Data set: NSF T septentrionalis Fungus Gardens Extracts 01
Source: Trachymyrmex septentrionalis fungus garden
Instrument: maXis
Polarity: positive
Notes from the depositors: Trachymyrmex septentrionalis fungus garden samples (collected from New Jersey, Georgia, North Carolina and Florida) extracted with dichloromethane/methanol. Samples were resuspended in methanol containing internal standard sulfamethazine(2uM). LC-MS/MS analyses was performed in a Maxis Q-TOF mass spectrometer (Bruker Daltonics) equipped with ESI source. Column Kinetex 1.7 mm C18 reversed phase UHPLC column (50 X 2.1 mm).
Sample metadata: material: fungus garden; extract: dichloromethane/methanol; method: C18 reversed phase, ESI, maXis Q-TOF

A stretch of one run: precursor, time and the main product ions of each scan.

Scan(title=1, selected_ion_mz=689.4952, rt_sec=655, peaks={689.497: 100, 687.429: 3, 632.456: 3, 579.417: 3, 579.384: 4, 578.358: 4, 577.372: 22, 466.246: 5, 465.251: 5, 437.436: 3, 419.429: 3, 411.360: 3, 374.275: 3, 336.139: 3, 257.064: 3, 241.069: 6, 239.058: 5, 197.146: 3})

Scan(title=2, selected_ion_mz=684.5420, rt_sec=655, peaks={684.547: 6, 563.507: 8, 553.327: 7, 552.332: 6, 317.180: 10, 296.123: 15, 295.117: 19, 257.063: 13, 241.057: 14, 240.083: 6, 240.053: 7, 239.054: 100, 224.137: 8, 223.061: 6, 221.050: 15, 217.120: 7, 196.076: 7, 195.065: 12})

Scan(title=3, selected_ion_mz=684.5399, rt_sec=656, peaks={628.543: 4, 616.518: 6, 577.369: 4, 371.119: 3, 311.181: 4, 285.143: 3, 278.242: 3, 257.066: 8, 241.073: 4, 240.061: 7, 239.055: 100, 222.055: 5, 221.041: 19, 195.065: 12, 193.048: 4, 177.054: 3})

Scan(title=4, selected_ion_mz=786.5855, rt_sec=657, peaks={786.582: 100, 784.571: 16, 783.866: 3, 720.623: 3, 677.414: 4, 674.469: 5, 617.534: 3, 616.525: 3, 573.518: 3, 394.130: 3, 351.219: 3, 291.145: 4, 279.086: 3, 273.130: 4, 234.090: 3, 228.139: 3, 221.080: 3, 184.084: 3})

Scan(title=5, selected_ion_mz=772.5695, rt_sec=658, peaks={772.571: 100, 600.539: 8, 576.432: 8, 519.364: 11, 500.344: 8, 424.271: 10, 405.305: 8, 392.285: 9, 391.285: 24, 380.282: 8, 378.277: 9, 336.213: 11, 335.217: 21, 322.122: 8, 294.133: 9, 278.139: 11, 251.152: 7, 193.079: 10})

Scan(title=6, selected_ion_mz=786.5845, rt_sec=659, peaks={786.585: 100, 784.567: 12, 783.598: 1, 731.547: 2, 675.463: 3, 674.467: 4, 673.451: 2, 672.445: 3, 563.332: 1, 369.220: 1, 336.145: 1, 319.137: 2, 318.134: 1, 299.126: 1, 281.102: 2, 279.083: 3, 246.150: 2, 203.131: 2})

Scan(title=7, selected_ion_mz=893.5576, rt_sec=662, peaks={893.558: 42, 891.620: 4, 825.682: 3, 617.262: 4, 616.255: 22, 615.256: 50, 613.490: 6, 583.231: 7, 577.511: 3, 555.248: 5, 553.239: 7, 541.242: 5, 540.244: 25, 539.241: 100})

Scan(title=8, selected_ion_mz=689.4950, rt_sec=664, peaks={689.497: 100, 687.671: 2, 634.434: 3, 579.375: 5, 578.376: 10, 577.368: 34, 554.011: 2, 522.295: 1, 477.331: 1, 465.250: 6, 448.252: 1, 447.224: 2, 444.462: 1, 353.153: 1, 353.110: 1, 241.066: 4, 221.046: 2, 195.066: 3})

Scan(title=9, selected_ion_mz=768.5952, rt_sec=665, peaks={765.635: 22, 684.526: 18, 625.506: 17, 498.335: 21, 491.322: 22, 480.326: 84, 475.256: 22, 425.284: 20, 424.267: 100, 368.200: 39, 351.192: 19, 350.195: 22, 339.289: 18, 333.303: 18, 312.145: 21, 294.136: 20, 257.069: 17, 235.106: 25})

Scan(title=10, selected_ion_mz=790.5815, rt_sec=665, peaks={790.581: 100, 788.591: 8, 787.599: 9, 786.694: 6, 786.596: 8, 762.800: 4, 679.434: 4, 678.534: 4, 678.473: 6, 678.449: 6, 606.475: 3, 566.328: 7, 503.407: 5, 450.133: 4, 397.344: 3, 309.098: 4, 289.223: 3, 283.269: 4})

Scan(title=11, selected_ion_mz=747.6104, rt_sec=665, peaks={747.612: 100, 745.597: 10, 745.543: 18, 744.675: 6, 728.539: 5, 689.494: 9, 685.617: 5, 682.700: 5, 545.348: 5, 450.326: 6, 387.334: 6, 351.254: 6, 347.218: 6, 332.149: 8, 328.283: 7, 327.266: 5, 245.155: 6, 238.221: 6})

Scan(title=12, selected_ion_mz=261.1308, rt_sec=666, peaks={261.130: 100, 259.107: 11, 238.878: 12, 230.891: 10, 210.891: 9, 201.083: 4})

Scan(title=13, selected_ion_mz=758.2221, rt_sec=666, peaks={430.086: 16, 429.088: 16, 415.038: 30, 360.030: 28, 359.026: 45, 356.072: 25, 355.076: 30, 344.973: 12, 341.018: 30, 300.061: 20, 299.060: 100, 295.106: 14, 282.048: 21, 281.051: 18, 241.101: 19, 239.097: 21, 225.046: 12, 184.076: 11})

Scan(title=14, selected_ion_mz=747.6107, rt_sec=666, peaks={747.610: 100, 745.604: 4, 745.536: 22, 744.649: 3, 689.624: 3, 689.492: 4, 626.505: 3, 605.554: 5, 577.527: 6, 517.454: 4, 491.322: 6, 408.320: 5, 349.199: 4, 335.173: 4, 266.261: 4, 259.252: 6, 188.151: 4, 185.198: 5})

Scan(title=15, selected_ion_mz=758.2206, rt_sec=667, peaks={503.107: 12, 429.088: 19, 416.033: 33, 415.037: 61, 360.031: 14, 359.028: 67, 356.070: 13, 355.070: 39, 344.976: 13, 341.018: 27, 301.056: 17, 300.065: 17, 299.061: 100, 285.009: 12, 281.051: 20, 239.094: 42, 225.043: 36, 221.087: 16})

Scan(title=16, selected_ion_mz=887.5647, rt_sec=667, peaks={887.575: 100, 885.659: 30, 885.535: 10, 884.644: 9, 884.539: 11, 883.533: 8, 870.568: 16, 869.555: 25, 831.641: 8, 826.714: 8, 825.713: 8, 596.282: 9, 594.277: 35, 593.274: 91, 592.266: 26, 577.240: 8, 533.255: 25, 191.108: 8})

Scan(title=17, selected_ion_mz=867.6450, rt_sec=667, peaks={867.644: 3, 594.282: 10, 593.275: 100, 592.268: 25, 533.255: 8})

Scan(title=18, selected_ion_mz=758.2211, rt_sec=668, peaks={429.088: 20, 417.035: 14, 416.034: 24, 415.036: 57, 360.031: 23, 359.027: 82, 356.072: 13, 355.070: 48, 344.977: 24, 341.017: 27, 300.063: 23, 299.062: 100, 285.006: 13, 281.050: 33, 240.097: 15, 239.095: 21, 225.042: 36, 221.084: 20})

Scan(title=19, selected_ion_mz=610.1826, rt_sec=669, peaks={418.996: 18, 415.038: 8, 400.984: 22, 357.066: 13, 356.069: 41, 355.069: 100, 344.981: 11, 303.020: 12, 300.064: 9, 299.061: 44, 286.012: 9, 285.008: 49, 281.049: 12, 268.980: 9, 266.998: 21, 239.095: 35, 225.041: 11, 221.086: 12})

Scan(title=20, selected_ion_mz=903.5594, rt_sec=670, peaks={903.556: 79, 901.551: 100, 849.692: 21, 732.396: 18, 731.387: 57, 660.330: 17, 627.245: 32, 626.271: 19, 625.258: 35, 610.244: 25, 609.237: 33, 607.256: 37, 593.280: 41, 592.269: 18, 591.263: 44, 575.238: 14, 549.213: 17, 520.239: 16})

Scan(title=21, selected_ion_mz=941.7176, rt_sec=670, peaks={941.716: 100, 940.179: 7, 939.531: 27, 937.698: 8, 878.641: 7, 876.722: 10, 875.688: 8, 669.417: 8, 663.245: 16, 662.221: 9, 661.233: 29, 641.235: 9, 566.235: 7, 512.229: 7, 491.355: 8, 423.399: 7, 377.189: 9, 177.088: 9})

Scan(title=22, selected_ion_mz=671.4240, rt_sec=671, peaks={671.418: 100, 669.430: 8, 667.638: 7, 667.541: 7, 656.695: 9, 633.034: 9, 626.631: 7, 605.506: 8, 552.497: 7, 467.467: 6, 392.286: 7, 389.350: 7, 386.990: 7, 373.100: 9, 359.363: 8, 263.237: 7, 256.095: 7, 253.180: 8})

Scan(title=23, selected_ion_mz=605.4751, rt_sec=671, peaks={605.473: 100, 603.406: 13, 573.496: 8, 546.465: 14, 545.535: 15, 545.457: 45, 540.516: 10, 485.431: 21, 484.419: 7, 430.290: 7, 412.298: 7, 409.028: 8, 366.385: 13, 355.072: 15, 341.019: 16, 337.069: 8, 285.009: 19, 268.971: 11})

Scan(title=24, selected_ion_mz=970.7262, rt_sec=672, peaks={970.725: 100, 968.799: 19, 968.733: 59, 911.688: 13, 911.557: 12, 910.533: 14, 909.564: 12, 903.573: 13, 889.659: 14, 852.711: 19, 849.697: 41, 839.456: 14, 691.446: 15, 670.985: 13, 587.188: 14, 533.220: 17, 378.167: 13, 283.036: 14})

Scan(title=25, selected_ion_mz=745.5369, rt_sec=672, peaks={745.531: 100, 743.523: 58, 742.515: 13, 729.559: 11, 703.427: 11, 700.397: 12, 603.491: 13, 575.360: 15, 563.413: 13, 562.576: 11, 501.002: 11, 491.373: 16, 456.310: 13, 435.333: 12, 394.192: 16, 335.224: 18, 313.192: 17, 272.240: 16})

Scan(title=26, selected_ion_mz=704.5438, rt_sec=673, peaks={704.537: 21, 574.410: 9, 480.293: 13, 463.280: 16, 462.288: 53, 435.295: 14, 434.288: 52, 350.160: 69, 323.170: 11, 322.167: 100, 305.159: 17, 304.151: 49, 287.149: 16, 286.142: 47, 258.147: 10, 245.115: 23, 240.140: 11, 190.120: 14})

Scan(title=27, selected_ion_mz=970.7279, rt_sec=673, peaks={970.727: 100, 968.709: 64, 967.786: 21, 915.689: 13, 913.995: 13, 902.722: 27, 864.587: 15, 852.706: 12, 850.702: 16, 733.333: 13, 702.293: 15, 574.340: 14, 406.214: 17, 392.160: 13, 357.066: 13, 353.146: 15, 277.224: 13, 198.181: 14})

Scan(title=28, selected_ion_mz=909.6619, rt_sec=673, peaks={907.533: 21, 891.718: 23, 852.700: 79, 851.710: 64, 850.693: 86, 849.683: 100, 599.497: 27, 597.538: 20, 593.281: 18, 540.230: 20, 539.237: 37, 429.081: 21, 355.077: 19, 291.211: 21, 263.237: 20, 231.206: 22, 221.082: 18, 191.178: 20})

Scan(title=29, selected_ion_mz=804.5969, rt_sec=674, peaks={804.602: 100, 802.624: 13, 802.565: 9, 801.771: 8, 801.642: 8, 785.509: 11, 743.586: 10, 683.524: 10, 663.443: 10, 626.510: 9, 612.551: 11, 541.218: 12, 521.002: 9, 505.380: 10, 419.327: 11, 413.347: 11, 311.246: 10, 261.184: 8})

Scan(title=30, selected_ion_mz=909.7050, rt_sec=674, peaks={909.702: 24, 907.737: 38, 907.656: 17, 907.579: 19, 891.685: 26, 852.740: 30, 852.715: 24, 851.711: 77, 850.701: 63, 849.693: 100, 822.606: 17, 821.621: 30, 618.470: 18, 600.530: 20, 539.733: 19, 531.185: 16, 311.104: 18, 272.133: 17})
